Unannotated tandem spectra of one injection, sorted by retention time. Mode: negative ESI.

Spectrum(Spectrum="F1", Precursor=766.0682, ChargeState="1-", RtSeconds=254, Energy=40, m_z=np.array([723.474, 622.398, 328.984, 246.982, 203.087, 202.079, 201.071, 141.017, 105.960, 59.014]), rel_int=np.array([3, 3, 4, 8, 100, 98, 44, 4, 4, 6]))

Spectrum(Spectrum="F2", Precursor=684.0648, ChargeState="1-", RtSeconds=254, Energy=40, m_z=np.array([203.087, 202.079, 201.072, 141.017, 59.014]), rel_int=np.array([94, 100, 34, 5, 5]))

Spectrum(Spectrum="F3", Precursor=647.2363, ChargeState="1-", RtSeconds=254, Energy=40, m_z=np.array([289.185, 246.983, 203.087, 202.079, 201.071, 170.177, 141.017, 59.014]), rel_int=np.array([3, 4, 90, 100, 46, 4, 5, 4]))

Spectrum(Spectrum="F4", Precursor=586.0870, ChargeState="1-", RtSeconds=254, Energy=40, m_z=np.array([246.981, 203.087, 202.079, 201.071, 167.190, 141.018, 59.014]), rel_int=np.array([7, 97, 100, 49, 3, 5, 3]))

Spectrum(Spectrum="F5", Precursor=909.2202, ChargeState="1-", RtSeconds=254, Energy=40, m_z=np.array([611.344, 593.008, 470.018, 246.983, 203.087, 202.079, 201.072, 141.018]), rel_int=np.array([3, 4, 3, 5, 100, 97, 41, 4]))

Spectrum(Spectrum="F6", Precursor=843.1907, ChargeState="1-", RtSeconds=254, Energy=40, m_z=np.array([798.465, 681.536, 606.987, 572.658, 497.291, 474.983, 315.379, 203.087, 202.079, 201.071, 111.869, 59.014]), rel_int=np.array([4, 3, 4, 4, 3, 4, 4, 98, 100, 46, 3, 5]))

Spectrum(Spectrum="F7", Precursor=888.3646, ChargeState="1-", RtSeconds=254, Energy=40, m_z=np.array([246.983, 214.194, 203.087, 203.051, 202.079, 201.072, 141.017, 59.014]), rel_int=np.array([3, 3, 96, 5, 100, 33, 4, 4]))

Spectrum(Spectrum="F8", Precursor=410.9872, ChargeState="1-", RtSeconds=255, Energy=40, m_z=np.array([246.981, 203.087, 202.079, 201.072, 141.017, 59.014]), rel_int=np.array([16, 94, 100, 40, 10, 14]))

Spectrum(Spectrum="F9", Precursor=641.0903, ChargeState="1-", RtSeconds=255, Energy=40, m_z=np.array([203.087, 203.052, 202.079, 201.071, 94.997]), rel_int=np.array([95, 4, 100, 42, 3]))

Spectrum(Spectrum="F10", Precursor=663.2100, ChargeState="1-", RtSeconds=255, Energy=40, m_z=np.array([203.087, 202.079, 201.071, 141.017, 59.014]), rel_int=np.array([97, 100, 40, 3, 4]))

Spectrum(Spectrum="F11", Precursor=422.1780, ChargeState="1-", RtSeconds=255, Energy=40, m_z=np.array([378.152, 203.087, 202.079, 201.071, 157.062, 59.014]), rel_int=np.array([4, 90, 100, 38, 5, 4]))

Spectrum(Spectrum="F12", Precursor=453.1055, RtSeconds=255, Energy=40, m_z=np.array([303.053, 203.087, 202.079, 201.071, 145.015, 112.988]), rel_int=np.array([6, 86, 100, 46, 4, 3]))

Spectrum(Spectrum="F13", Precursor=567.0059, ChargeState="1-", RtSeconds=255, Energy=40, m_z=np.array([203.087, 202.079, 201.071, 141.017, 59.014, 56.940]), rel_int=np.array([100, 97, 47, 5, 3, 3]))

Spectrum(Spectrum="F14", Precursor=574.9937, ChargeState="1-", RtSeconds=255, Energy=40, m_z=np.array([492.319, 203.087, 202.103, 202.079, 201.072]), rel_int=np.array([3, 100, 6, 99, 45]))

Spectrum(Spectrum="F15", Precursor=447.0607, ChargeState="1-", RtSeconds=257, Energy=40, m_z=np.array([387.040, 325.039, 203.087, 202.079, 201.093, 201.072, 175.025, 167.045, 115.005]), rel_int=np.array([7, 6, 100, 95, 3, 34, 16, 5, 10]))

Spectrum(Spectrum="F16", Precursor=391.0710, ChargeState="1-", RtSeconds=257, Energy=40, m_z=np.array([203.087, 202.079, 201.071, 175.025, 145.062]), rel_int=np.array([85, 100, 39, 3, 6]))

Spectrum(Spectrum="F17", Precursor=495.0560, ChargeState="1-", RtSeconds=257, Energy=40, m_z=np.array([203.087, 202.079, 201.072]), rel_int=np.array([100, 97, 38]))

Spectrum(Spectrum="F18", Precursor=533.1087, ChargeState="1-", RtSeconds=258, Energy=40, m_z=np.array([203.087, 202.079, 201.072, 175.025, 115.004, 87.009, 71.014, 59.014]), rel_int=np.array([87, 100, 38, 26, 13, 3, 4, 3]))

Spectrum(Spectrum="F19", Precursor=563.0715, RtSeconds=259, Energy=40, m_z=np.array([395.020, 203.087, 202.103, 202.079, 201.071, 175.025, 145.062, 115.004, 87.009]), rel_int=np.array([9, 100, 4, 99, 43, 21, 3, 10, 4]))

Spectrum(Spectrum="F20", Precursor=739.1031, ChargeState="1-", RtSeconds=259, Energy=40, m_z=np.array([593.030, 395.022, 373.037, 203.087, 202.079, 201.072, 175.025, 115.004, 87.009, 71.014]), rel_int=np.array([4, 5, 6, 100, 94, 42, 27, 13, 5, 4]))

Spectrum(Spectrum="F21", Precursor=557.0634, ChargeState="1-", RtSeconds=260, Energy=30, m_z=np.array([203.087, 202.079, 202.059, 201.071]), rel_int=np.array([100, 100, 3, 44]))

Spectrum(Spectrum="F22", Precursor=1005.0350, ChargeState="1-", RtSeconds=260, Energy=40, m_z=np.array([652.968, 615.018, 308.974, 294.984, 293.003, 203.087, 202.079, 201.072, 175.025, 135.007, 115.004, 87.009, 71.014]), rel_int=np.array([8, 16, 4, 5, 19, 100, 96, 39, 21, 5, 13, 4, 5]))

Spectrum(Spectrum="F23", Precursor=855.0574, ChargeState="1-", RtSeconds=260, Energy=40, m_z=np.array([395.025, 373.037, 203.087, 202.079, 201.072, 175.025, 115.004, 59.014]), rel_int=np.array([4, 7, 90, 100, 35, 28, 17, 4]))

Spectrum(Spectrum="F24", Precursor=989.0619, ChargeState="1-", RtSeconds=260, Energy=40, m_z=np.array([637.000, 615.023, 427.748, 294.982, 293.003, 203.087, 203.052, 202.079, 201.072, 175.025, 115.004]), rel_int=np.array([12, 4, 3, 3, 10, 90, 3, 100, 36, 8, 4]))

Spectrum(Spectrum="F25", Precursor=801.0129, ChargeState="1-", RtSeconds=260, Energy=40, m_z=np.array([651.072, 410.992, 373.039, 290.940, 203.087, 203.052, 202.079, 201.072, 175.025, 128.107, 115.004, 87.009, 71.014]), rel_int=np.array([3, 4, 9, 3, 90, 3, 100, 40, 38, 3, 17, 5, 4]))

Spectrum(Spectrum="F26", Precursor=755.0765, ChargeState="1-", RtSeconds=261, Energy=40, m_z=np.array([395.020, 373.040, 203.087, 202.079, 201.071, 175.025, 115.004]), rel_int=np.array([5, 3, 87, 100, 35, 23, 12]))

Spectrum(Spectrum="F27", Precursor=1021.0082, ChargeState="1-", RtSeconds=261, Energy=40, m_z=np.array([203.087, 202.079, 201.071]), rel_int=np.array([100, 100, 37]))

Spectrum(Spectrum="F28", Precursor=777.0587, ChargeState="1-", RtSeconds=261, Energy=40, m_z=np.array([203.087, 202.103, 202.079, 201.072, 175.025]), rel_int=np.array([100, 5, 89, 35, 12]))

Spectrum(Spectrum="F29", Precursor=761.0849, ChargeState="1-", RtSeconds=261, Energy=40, m_z=np.array([203.087, 202.103, 202.079, 201.072, 115.004]), rel_int=np.array([93, 5, 100, 30, 3]))

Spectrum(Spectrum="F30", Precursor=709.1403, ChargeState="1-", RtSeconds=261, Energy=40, m_z=np.array([488.591, 323.918, 203.087, 202.079, 201.072, 175.025, 115.005]), rel_int=np.array([3, 3, 100, 97, 44, 3, 3]))

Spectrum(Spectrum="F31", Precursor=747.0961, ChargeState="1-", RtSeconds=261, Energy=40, m_z=np.array([203.087, 203.050, 202.079, 201.072, 175.026, 167.045, 145.062]), rel_int=np.array([100, 4, 93, 41, 8, 3, 6]))

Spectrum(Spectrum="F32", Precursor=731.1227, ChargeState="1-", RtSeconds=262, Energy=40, m_z=np.array([203.087, 202.103, 202.079, 201.071, 145.062]), rel_int=np.array([94, 5, 100, 47, 5]))

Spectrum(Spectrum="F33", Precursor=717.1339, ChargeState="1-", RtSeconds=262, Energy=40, m_z=np.array([217.879, 203.087, 202.079, 201.071, 175.026, 158.921]), rel_int=np.array([3, 100, 100, 44, 4, 3]))

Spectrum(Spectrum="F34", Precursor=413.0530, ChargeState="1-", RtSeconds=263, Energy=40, m_z=np.array([203.087, 202.079, 201.072, 167.045]), rel_int=np.array([100, 98, 48, 8]))

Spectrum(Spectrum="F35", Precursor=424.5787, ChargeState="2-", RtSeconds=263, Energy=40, m_z=np.array([203.087, 203.051, 202.103, 202.079, 201.072, 134.047, 78.959]), rel_int=np.array([84, 5, 4, 100, 40, 5, 12]))

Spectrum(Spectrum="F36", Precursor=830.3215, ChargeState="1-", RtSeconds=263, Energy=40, m_z=np.array([316.117, 242.080, 203.087, 202.079, 201.071, 168.043, 152.996, 78.959, 59.014]), rel_int=np.array([17, 100, 18, 22, 7, 21, 8, 24, 24]))

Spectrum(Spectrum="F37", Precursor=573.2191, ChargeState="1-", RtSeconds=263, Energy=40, m_z=np.array([316.118, 242.080, 203.087, 202.079, 201.071, 168.043, 152.996, 78.959, 59.014]), rel_int=np.array([7, 66, 100, 90, 34, 16, 6, 20, 24]))

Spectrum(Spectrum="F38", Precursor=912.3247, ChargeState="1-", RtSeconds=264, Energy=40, m_z=np.array([398.121, 316.117, 242.080, 203.087, 202.103, 202.079, 201.071, 168.044, 141.017, 78.959, 59.014]), rel_int=np.array([3, 5, 26, 51, 3, 54, 23, 7, 100, 7, 90]))

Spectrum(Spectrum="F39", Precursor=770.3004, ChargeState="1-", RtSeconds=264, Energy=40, m_z=np.array([428.109, 242.080, 203.087, 203.052, 202.103, 202.079, 201.071, 185.042, 185.022, 171.007, 152.997, 110.986, 96.970, 78.959]), rel_int=np.array([22, 3, 89, 3, 5, 89, 30, 4, 56, 100, 6, 17, 5, 79]))

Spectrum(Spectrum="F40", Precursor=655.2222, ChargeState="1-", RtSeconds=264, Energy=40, m_z=np.array([242.081, 203.087, 203.050, 202.079, 201.071, 141.017, 78.959, 59.014]), rel_int=np.array([4, 100, 4, 96, 38, 24, 6, 28]))

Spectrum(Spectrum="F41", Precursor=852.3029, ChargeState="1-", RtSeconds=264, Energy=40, m_z=np.array([450.093, 379.016, 365.003, 267.025, 242.082, 203.087, 202.079, 201.071, 185.023, 171.007, 168.045, 110.986, 78.959, 55.010]), rel_int=np.array([17, 7, 9, 3, 8, 94, 100, 43, 14, 18, 3, 6, 19, 3]))

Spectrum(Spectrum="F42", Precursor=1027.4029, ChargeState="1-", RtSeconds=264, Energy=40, m_z=np.array([442.125, 428.109, 242.082, 203.087, 202.079, 201.072, 185.042, 185.022, 171.006, 152.996, 110.985, 78.959]), rel_int=np.array([14, 26, 6, 73, 77, 31, 5, 79, 100, 3, 31, 78]))

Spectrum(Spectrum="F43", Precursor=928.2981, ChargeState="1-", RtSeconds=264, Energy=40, m_z=np.array([606.890, 393.661, 316.117, 242.080, 203.087, 202.079, 202.054, 201.072, 168.043, 156.991, 152.996, 78.960, 59.014]), rel_int=np.array([4, 3, 23, 69, 95, 100, 4, 37, 13, 11, 4, 9, 31]))

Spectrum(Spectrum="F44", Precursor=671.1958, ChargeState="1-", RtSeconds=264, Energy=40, m_z=np.array([316.119, 242.080, 203.087, 202.079, 201.072, 168.044, 156.991, 78.959, 59.014]), rel_int=np.array([3, 20, 98, 100, 38, 5, 4, 6, 16]))

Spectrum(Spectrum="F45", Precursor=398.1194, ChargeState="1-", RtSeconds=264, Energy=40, m_z=np.array([203.087, 202.079, 201.072, 141.017, 77.008, 59.014]), rel_int=np.array([99, 100, 50, 40, 3, 74]))

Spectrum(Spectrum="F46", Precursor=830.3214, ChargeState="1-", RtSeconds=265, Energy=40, m_z=np.array([464.042, 430.861, 428.112, 318.123, 317.120, 316.117, 244.085, 243.083, 242.080, 203.087, 202.079, 201.071, 197.024, 185.023, 171.006, 168.043, 152.995, 78.959, 59.014]), rel_int=np.array([3, 3, 5, 8, 7, 13, 24, 36, 92, 97, 100, 37, 4, 10, 32, 22, 13, 50, 37]))

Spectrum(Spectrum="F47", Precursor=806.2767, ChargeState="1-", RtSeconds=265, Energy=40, m_z=np.array([292.073, 242.080, 203.087, 202.079, 201.071, 168.044, 78.959]), rel_int=np.array([11, 59, 80, 100, 34, 11, 11]))

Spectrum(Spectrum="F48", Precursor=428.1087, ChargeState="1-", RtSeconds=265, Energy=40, m_z=np.array([203.087, 202.079, 201.071, 171.006, 96.969, 78.959]), rel_int=np.array([81, 78, 31, 96, 5, 100]))

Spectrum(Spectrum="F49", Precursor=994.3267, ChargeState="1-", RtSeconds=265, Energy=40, m_z=np.array([242.082, 223.021, 203.087, 202.079, 201.071, 141.017, 59.014]), rel_int=np.array([4, 5, 98, 100, 40, 15, 12]))

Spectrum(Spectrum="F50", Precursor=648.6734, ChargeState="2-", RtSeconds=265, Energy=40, m_z=np.array([528.051, 346.054, 255.090, 203.087, 202.079, 201.071]), rel_int=np.array([6, 4, 8, 96, 100, 37]))

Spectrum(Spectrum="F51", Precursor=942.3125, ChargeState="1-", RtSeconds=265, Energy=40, m_z=np.array([428.107, 203.087, 203.051, 202.079, 201.072, 171.007, 78.959]), rel_int=np.array([8, 92, 3, 100, 35, 46, 29]))

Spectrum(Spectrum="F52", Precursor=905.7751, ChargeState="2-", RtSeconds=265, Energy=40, m_z=np.array([520.125, 255.089, 203.087, 202.079, 201.071, 78.959]), rel_int=np.array([11, 7, 95, 100, 40, 4]))

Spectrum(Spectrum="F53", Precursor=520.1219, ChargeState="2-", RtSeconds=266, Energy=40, m_z=np.array([255.090, 203.087, 202.079, 201.072, 78.959]), rel_int=np.array([8, 100, 100, 37, 7]))

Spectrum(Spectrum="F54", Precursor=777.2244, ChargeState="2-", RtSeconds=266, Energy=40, m_z=np.array([1359.785, 528.053, 520.122, 255.089, 203.087, 202.079, 201.072, 78.959, 71.818]), rel_int=np.array([3, 3, 5, 7, 99, 100, 34, 5, 3]))

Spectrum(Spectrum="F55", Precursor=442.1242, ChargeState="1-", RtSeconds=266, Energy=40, m_z=np.array([203.087, 202.079, 201.072, 185.023, 110.986, 78.959]), rel_int=np.array([100, 94, 39, 16, 10, 6]))

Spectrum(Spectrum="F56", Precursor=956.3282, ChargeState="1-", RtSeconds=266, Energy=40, m_z=np.array([442.132, 203.087, 202.079, 201.071, 185.022, 110.985, 78.959]), rel_int=np.array([4, 96, 100, 38, 58, 22, 8]))

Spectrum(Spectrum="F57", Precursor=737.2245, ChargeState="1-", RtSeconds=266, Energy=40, m_z=np.array([203.087, 203.052, 202.079, 201.071, 141.017, 59.014]), rel_int=np.array([96, 3, 100, 41, 19, 15]))

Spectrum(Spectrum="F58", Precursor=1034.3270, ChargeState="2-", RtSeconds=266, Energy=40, m_z=np.array([520.125, 255.089, 203.087, 202.079, 201.071]), rel_int=np.array([3, 4, 100, 96, 36]))

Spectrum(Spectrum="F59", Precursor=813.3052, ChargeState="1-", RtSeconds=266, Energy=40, m_z=np.array([537.836, 203.087, 203.050, 202.079, 201.072, 135.929]), rel_int=np.array([3, 99, 4, 100, 39, 3]))

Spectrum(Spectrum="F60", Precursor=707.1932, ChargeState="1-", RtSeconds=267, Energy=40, m_z=np.array([450.094, 379.016, 365.003, 242.080, 203.087, 203.050, 202.103, 202.079, 201.072, 185.022, 171.007, 152.996, 110.986, 78.959]), rel_int=np.array([7, 5, 9, 9, 100, 3, 5, 89, 38, 13, 20, 4, 5, 23]))

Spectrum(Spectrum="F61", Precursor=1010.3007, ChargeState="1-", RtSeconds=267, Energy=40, m_z=np.array([242.083, 203.087, 202.079, 201.071, 152.997, 141.017, 59.014]), rel_int=np.array([3, 94, 100, 45, 3, 11, 9]))

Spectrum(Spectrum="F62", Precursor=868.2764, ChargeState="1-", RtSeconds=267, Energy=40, m_z=np.array([787.742, 242.081, 203.087, 202.115, 202.079, 201.072, 185.023, 171.007, 96.970, 78.959]), rel_int=np.array([3, 5, 100, 3, 99, 44, 5, 6, 4, 8]))

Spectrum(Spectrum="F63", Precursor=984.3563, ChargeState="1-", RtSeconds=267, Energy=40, m_z=np.array([832.870, 213.049, 203.087, 202.079, 201.071, 131.046, 114.020, 113.036]), rel_int=np.array([3, 14, 93, 100, 42, 32, 4, 10]))

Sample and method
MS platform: Thermo Orbitrap Exploris 120
Preparation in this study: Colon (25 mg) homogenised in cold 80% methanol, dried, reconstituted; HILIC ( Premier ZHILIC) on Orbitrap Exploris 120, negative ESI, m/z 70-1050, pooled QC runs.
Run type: pooled QC
Run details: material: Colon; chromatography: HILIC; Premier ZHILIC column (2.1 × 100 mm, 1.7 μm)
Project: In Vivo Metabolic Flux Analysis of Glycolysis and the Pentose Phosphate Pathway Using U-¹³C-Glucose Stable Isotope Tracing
